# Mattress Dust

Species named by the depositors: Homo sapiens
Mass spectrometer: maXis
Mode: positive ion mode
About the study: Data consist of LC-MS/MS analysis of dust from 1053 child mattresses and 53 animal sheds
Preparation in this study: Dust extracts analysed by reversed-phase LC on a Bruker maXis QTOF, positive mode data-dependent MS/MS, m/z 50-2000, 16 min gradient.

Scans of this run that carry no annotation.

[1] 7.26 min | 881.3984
strong (>30%): 467.1950 437.1931
medium (5-30%): 468.1968 438.1960 439.1985 469.1989
weak (<5%): 471.3350

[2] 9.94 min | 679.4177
strong (>30%): 679.4169
medium (5-30%): 399.2820
weak (<5%): 325.2101 677.4005

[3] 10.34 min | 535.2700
strong (>30%): 535.2698 497.2791
medium (5-30%): 363.1755 441.2145 463.2868 498.2825 419.2319 476.2574 507.2757
weak (<5%): 307.1098

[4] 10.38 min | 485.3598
strong (>30%): 485.3598
medium (5-30%): 441.3335 466.4300 442.3340

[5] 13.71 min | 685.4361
strong (>30%): 685.4355
weak (<5%): 609.4070
